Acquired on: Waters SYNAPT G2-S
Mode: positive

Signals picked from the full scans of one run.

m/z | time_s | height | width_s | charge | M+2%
328.211 | 140 | 2.1e3 | 5 | - | -
429.173 | 140 | 6.8e2 | 6 | - | -
163.039 | 141 | 7.8e3 | 4 | - | -
123.044 | 141 | 6.9e3 | 4 | - | -
471.066 | 141 | 6.5e3 | 4 | - | -
490.171 | 141 | 6.0e3 | 3 | - | -
326.196 | 141 | 4.5e3 | 7 | - | -
450.139 | 141 | 3.3e3 | 4 | - | -
554.222 | 141 | 2.2e3 | 3 | - | -
358.139 | 141 | 2.1e3 | 4 | - | -
160.076 | 141 | 1.7e3 | 6 | - | -
188.072 | 141 | 1.6e3 | 6 | - | -
121.065 | 141 | 1.5e3 | 4 | - | -
107.050 | 141 | 1.4e3 | 4 | - | -
188.108 | 141 | 1.3e3 | 6 | - | -
229.085 | 141 | 1.2e3 | 4 | - | -
412.142 | 141 | 1.2e3 | 4 | - | -
162.091 | 141 | 1.0e3 | 4 | - | -
349.121 | 141 | 9.8e2 | 9 | - | -
271.106 | 141 | 8.6e2 | 8 | - | -
255.121 | 141 | 6.8e2 | 16 | - | -
219.101 | 141 | 6.8e2 | 15 | - | -
239.069 | 141 | 6.2e2 | 5 | - | -
174.092 | 142 | 5.8e3 | 5 | 1 | -
146.060 | 142 | 2.5e3 | 7 | - | -
267.121 | 142 | 2.0e3 | 7 | - | -
369.151 | 142 | 1.6e3 | 11 | 1 | -
299.127 | 142 | 1.4e3 | 4 | - | -
209.153 | 142 | 1.0e3 | 7 | - | -
148.076 | 142 | 1.0e3 | 7 | - | -
211.131 | 142 | 9.4e2 | 5 | - | -
229.119 | 142 | 7.1e2 | 5 | - | -
251.091 | 142 | 5.9e2 | 16 | - | -
321.167 | 142 | 4.7e2 | 28 | - | -
171.149 | 142 | 4.1e2 | 20 | - | -
134.061 | 142 | 4.1e2 | 13 | - | -
275.101 | 144 | 2.2e3 | 3 | - | -
293.149 | 144 | 1.7e3 | 8 | - | -
195.100 | 144 | 1.4e3 | 9 | - | -
327.123 | 144 | 1.3e3 | 4 | - | -
279.133 | 144 | 1.3e3 | 12 | - | -
281.099 | 144 | 1.2e3 | 6 | - | -
321.094 | 144 | 9.5e2 | 3 | - | -
424.160 | 144 | 8.1e2 | 7 | - | -
325.162 | 144 | 7.9e2 | 6 | - | -
461.109 | 144 | 7.3e2 | 5 | - | -
253.120 | 144 | 7.2e2 | 8 | - | -
250.114 | 144 | 6.0e2 | 7 | - | -
272.094 | 144 | 4.9e2 | 9 | - | -
111.081 | 145 | 6.8e3 | 4 | - | -
109.102 | 145 | 5.2e3 | 8 | - | -
180.138 | 145 | 5.1e3 | 5 | - | -
425.177 | 145 | 3.3e3 | 5 | - | -
151.112 | 145 | 2.7e3 | 5 | - | -
170.082 | 145 | 1.8e3 | 8 | - | -
337.158 | 145 | 1.7e3 | 4 | - | -
123.117 | 145 | 1.7e3 | 5 | - | -
168.102 | 145 | 1.5e3 | 4 | - | -
299.092 | 145 | 1.5e3 | 8 | - | -
284.092 | 145 | 1.2e3 | 6 | - | -
223.134 | 145 | 9.0e2 | 7 | - | -
177.055 | 145 | 4.3e2 | 11 | - | -
175.149 | 146 | 5.2e3 | 5 | - | -
327.178 | 146 | 4.8e3 | 4 | - | -
427.193 | 146 | 3.2e3 | 6 | 1 | -
133.101 | 146 | 2.3e3 | 6 | - | -
135.044 | 146 | 2.1e3 | 8 | - | -
233.153 | 146 | 1.6e3 | 7 | - | -
207.065 | 146 | 1.2e3 | 7 | - | -
442.172 | 146 | 1.0e3 | 6 | - | -
359.169 | 146 | 9.1e2 | 7 | - | -
193.159 | 146 | 6.8e2 | 8 | - | -
254.137 | 146 | 6.0e2 | 6 | - | -
221.154 | 146 | 4.5e2 | 45 | - | -
179.070 | 146 | 3.9e2 | 11 | - | -
469.074 | 147 | 7.0e3 | 5 | - | -
252.159 | 147 | 3.4e3 | 7 | - | -
243.066 | 147 | 2.3e3 | 6 | - | -
239.089 | 147 | 1.6e3 | 7 | - | -
177.128 | 147 | 1.4e3 | 7 | - | -
280.094 | 147 | 8.0e2 | 12 | - | -
371.168 | 147 | 6.8e2 | 7 | - | -
217.122 | 147 | 4.8e2 | 42 | - | -
264.121 | 148 | 5.7e3 | 5 | - | -
127.112 | 148 | 4.0e3 | 3 | - | -
224.128 | 148 | 3.5e3 | 5 | 1 | -
149.096 | 148 | 3.5e3 | 8 | - | -
242.139 | 148 | 2.6e3 | 5 | - | -
322.132 | 148 | 2.1e3 | 5 | - | -
211.064 | 148 | 1.3e3 | 5 | - | -
179.107 | 148 | 1.2e3 | 6 | - | -
178.123 | 148 | 9.4e2 | 8 | - | -
311.182 | 148 | 9.2e2 | 4 | - | -
309.180 | 148 | 8.6e2 | 11 | - | -
288.124 | 148 | 8.4e2 | 6 | - | -
120.081 | 148 | 8.2e2 | 7 | - | -
247.096 | 148 | 7.4e2 | 12 | - | -
280.097 | 148 | 5.7e2 | 24 | - | -
239.127 | 148 | 5.1e2 | 6 | - | -
182.129 | 149 | 7.5e3 | 4 | - | -
426.175 | 149 | 3.1e3 | 3 | - | -
401.182 | 149 | 1.5e3 | 4 | - | -
241.104 | 149 | 1.3e3 | 9 | - | -
257.070 | 149 | 8.5e2 | 5 | - | -
215.086 | 149 | 6.7e2 | 6 | - | -
280.115 | 149 | 6.3e2 | 4 | - | -
178.086 | 150 | 3.5e3 | 9 | 1 | -
369.152 | 150 | 3.4e3 | 4 | - | -
150.092 | 150 | 2.9e3 | 8 | - | -
328.178 | 150 | 1.4e3 | 9 | - | -
355.172 | 150 | 1.3e3 | 11 | - | -
263.089 | 150 | 5.2e2 | 6 | - | -
351.017 | 150 | 4.1e2 | 4 | - | -
196.095 | 151 | 4.2e3 | 4 | - | -
181.086 | 151 | 2.4e3 | 5 | - | -
223.096 | 151 | 2.1e3 | 4 | - | -
200.086 | 151 | 2.1e3 | 5 | - | -
172.092 | 151 | 1.8e3 | 4 | - | -
224.092 | 151 | 1.6e3 | 5 | - | -
132.081 | 151 | 1.5e3 | 10 | - | -
246.074 | 151 | 1.2e3 | 4 | - | -
257.108 | 151 | 9.7e2 | 5 | - | -
272.091 | 151 | 9.4e2 | 4 | - | -
369.189 | 151 | 5.5e2 | 9 | - | -
176.107 | 151 | 4.0e2 | 5 | - | -
212.128 | 152 | 7.3e3 | 5 | - | -
153.019 | 152 | 3.0e3 | 6 | - | -
212.059 | 152 | 2.4e3 | 4 | - | -
156.066 | 152 | 2.0e3 | 5 | - | -
258.103 | 152 | 1.9e3 | 4 | - | -
166.123 | 152 | 1.8e3 | 5 | - | -
287.091 | 152 | 1.6e3 | 5 | - | -
427.200 | 152 | 8.5e2 | 6 | - | -
313.159 | 152 | 6.9e2 | 7 | - | -
461.106 | 152 | 6.9e2 | 7 | - | -
278.109 | 152 | 5.6e2 | 6 | - | -
357.172 | 152 | 5.1e2 | 10 | - | -
126.022 | 152 | 3.9e2 | 10 | - | -
427.158 | 152 | 3.8e2 | 8 | - | -
107.050 | 153 | 7.6e3 | 4 | - | -
373.147 | 153 | 7.2e3 | 4 | 1 | -
179.034 | 153 | 6.4e3 | 4 | - | -
487.062 | 153 | 5.3e3 | 4 | - | -
123.044 | 153 | 4.3e3 | 4 | - | -
227.071 | 153 | 2.9e3 | 6 | - | -
922.168 | 153 | 2.8e3 | 4 | - | -
157.123 | 153 | 2.8e3 | 4 | - | -
151.039 | 153 | 2.5e3 | 4 | - | -
431.097 | 153 | 2.3e3 | 5 | - | -
220.097 | 153 | 2.1e3 | 5 | - | -
148.040 | 153 | 2.0e3 | 3 | - | -
242.139 | 153 | 2.0e3 | 4 | - | -
473.065 | 153 | 1.2e3 | 5 | - | -
139.112 | 153 | 1.1e3 | 4 | - | -
197.115 | 153 | 1.0e3 | 7 | - | -
155.107 | 153 | 1.0e3 | 6 | - | -
295.059 | 153 | 9.1e2 | 5 | - | -
455.117 | 153 | 5.7e2 | 5 | - | -
152.062 | 153 | 3.8e2 | 5 | - | -
385.147 | 154 | 3.2e3 | 4 | 1 | -
192.102 | 154 | 1.5e3 | 4 | - | -
224.128 | 154 | 1.4e3 | 4 | - | -
183.102 | 154 | 1.2e3 | 7 | - | -
214.144 | 154 | 1.2e3 | 6 | - | -
343.186 | 154 | 1.2e3 | 6 | - | -
196.133 | 154 | 9.6e2 | 5 | - | -
240.159 | 154 | 8.4e2 | 5 | - | -
313.163 | 154 | 5.4e2 | 6 | - | -
260.096 | 154 | 4.7e2 | 7 | - | -
226.144 | 156 | 5.0e3 | 5 | - | -
191.070 | 156 | 1.7e3 | 3 | - | -
248.126 | 156 | 1.6e3 | 4 | - | -
180.138 | 156 | 1.2e3 | 5 | - | -
372.237 | 156 | 6.4e2 | 6 | - | -
194.118 | 156 | 6.1e2 | 27 | - | -
236.126 | 156 | 5.3e2 | 9 | - | -
255.082 | 156 | 4.1e2 | 5 | - | -
308.152 | 156 | 4.0e2 | 8 | - | -
225.110 | 157 | 2.1e3 | 5 | - | -
337.212 | 157 | 1.9e3 | 4 | - | -
449.179 | 157 | 1.8e3 | 4 | - | -
259.096 | 157 | 1.4e3 | 7 | - | -
277.106 | 157 | 1.3e3 | 3 | - | -
265.155 | 157 | 1.1e3 | 5 | - | -
145.030 | 157 | 9.7e2 | 32 | - | -
246.113 | 157 | 9.5e2 | 7 | - | -
120.081 | 157 | 9.2e2 | 4 | - | -
186.092 | 158 | 2.4e3 | 4 | - | -
216.139 | 158 | 2.0e3 | 3 | - | -
195.113 | 158 | 1.5e3 | 4 | - | -
130.050 | 158 | 1.3e3 | 6 | - | -
247.133 | 158 | 6.8e2 | 7 | - | -
339.178 | 158 | 6.7e2 | 11 | - | -
173.082 | 158 | 6.7e2 | 9 | - | -
162.055 | 158 | 6.5e2 | 5 | - | -
187.112 | 158 | 3.8e2 | 12 | - | -
188.071 | 159 | 6.1e3 | 4 | - | -
371.131 | 159 | 4.1e3 | 3 | - | -
160.076 | 159 | 3.8e3 | 5 | - | -
410.180 | 159 | 3.2e3 | 3 | - | -
